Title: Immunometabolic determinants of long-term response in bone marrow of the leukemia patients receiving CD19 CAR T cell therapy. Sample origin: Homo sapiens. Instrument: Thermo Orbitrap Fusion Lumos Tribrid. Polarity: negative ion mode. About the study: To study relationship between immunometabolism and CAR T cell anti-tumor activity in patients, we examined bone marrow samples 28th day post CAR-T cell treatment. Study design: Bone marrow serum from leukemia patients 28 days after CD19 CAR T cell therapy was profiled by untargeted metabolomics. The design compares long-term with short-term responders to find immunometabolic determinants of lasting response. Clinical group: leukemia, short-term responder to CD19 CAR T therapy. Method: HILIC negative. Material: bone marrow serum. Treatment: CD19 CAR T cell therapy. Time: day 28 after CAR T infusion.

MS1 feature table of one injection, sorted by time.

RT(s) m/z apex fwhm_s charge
369 130.9963 5.7e5 3 -
369 227.0231 1.8e5 3 -
369 132.9934 7.9e4 3 -
369 230.9969 7.8e4 6 -
370 225.0260 5.6e5 3 -
370 167.0462 1.4e5 3 -
370 116.0099 1.3e5 15 -
370 319.0560 9.3e4 3 -
370 522.1447 7.4e4 6 -
370 158.0459 1.3e5 3 -
370 298.0425 1.1e5 4 -
370 144.0302 6.9e4 3 -
371 194.0459 6.4e5 2 1
371 224.0564 1.7e5 3 -
371 150.0561 7.2e4 3 -
371 212.9109 7.2e4 9 -
371 595.2900 1.4e5 3 -
372 441.2135 1.6e5 2 -
372 240.0740 1.5e5 3 -
372 171.1139 1.0e5 3 -
372 253.8268 8.9e4 7 -
372 297.8692 8.5e4 8 -
372 145.0619 2.2e5 2 -
372 123.9021 2.0e5 13 -
372 252.0449 1.8e5 2 -
372 486.0362 1.3e5 2 -
372 256.8221 1.1e5 8 1
372 96.9697 1.0e5 13 -
372 363.0294 9.3e4 2 -
372 125.8999 8.2e4 13 -
372 213.8798 7.2e4 9 -
372 174.9340 7.1e4 14 -
373 269.0546 2.9e5 4 1
373 250.0392 2.6e5 3 -
373 543.2980 1.6e5 3 1
373 507.3212 9.8e4 3 -
373 96.9763 7.3e4 15 -
373 493.3054 7.3e4 3 -
374 160.9356 1.5e5 12 -
374 151.0612 4.2e5 6 1
374 157.0368 1.0e5 13 -
375 347.1630 1.6e5 3 -
375 148.8637 1.4e5 13 -
375 223.0976 1.1e5 3 -
375 118.8996 7.1e4 14 -
375 168.8323 6.8e4 10 -
376 155.8657 1.2e6 12 -
376 399.1663 4.7e5 2 1
376 146.8667 4.0e5 13 -
376 540.1356 2.0e5 3 1
376 265.1194 1.3e5 3 -
376 93.9968 1.2e5 3 -
376 220.9710 1.2e5 10 -
376 150.8897 8.5e4 12 -
376 302.1147 8.0e4 3 -
376 482.1023 4.9e5 3 1
376 173.0042 2.2e5 9 -
376 157.8628 1.9e5 12 -
376 174.8396 1.5e5 8 -
376 219.8554 1.2e5 21 -
376 175.0013 1.1e5 8 -
376 181.8377 8.8e4 6 -
376 151.8741 8.5e4 12 -
377 327.0988 5.5e5 3 1
377 138.8899 3.2e5 13 -
377 166.8355 2.0e5 10 -
377 447.0937 2.0e5 3 1
377 278.0550 1.9e5 2 -
377 154.8688 1.9e5 12 1
377 108.9019 1.9e5 26 -
377 172.8425 1.7e5 6 -
377 172.8305 1.7e5 7 -
377 195.0449 1.6e5 12 -
377 110.8990 1.3e5 21 -
377 179.8408 9.1e4 8 -
377 262.0391 9.1e4 3 -
377 159.0412 8.0e4 8 -
377 293.1759 6.4e5 43 1
377 144.8697 3.9e5 13 -
377 239.9055 3.6e5 9 1
377 134.9007 3.5e5 14 -
377 236.1055 1.9e5 10 -
377 216.8538 1.7e5 8 -
377 161.9137 1.4e5 24 -
377 325.1845 1.4e5 15 -
377 221.1547 1.4e5 45 -
377 137.9865 1.2e5 5 -
377 116.9312 1.1e5 28 -
377 213.0171 8.8e4 10 -
377 215.8609 8.5e4 8 -
377 116.9335 7.7e4 10 -
377 204.8253 7.3e4 10 -
377 297.1531 7.2e4 14 -
377 253.0832 6.8e4 3 -
377 156.9909 6.6e4 10 -
378 141.0169 9.4e5 12 -
378 164.8392 4.1e5 10 -
378 162.8425 4.1e5 9 -
378 170.8332 2.8e5 7 -
378 528.2645 2.4e5 5 1
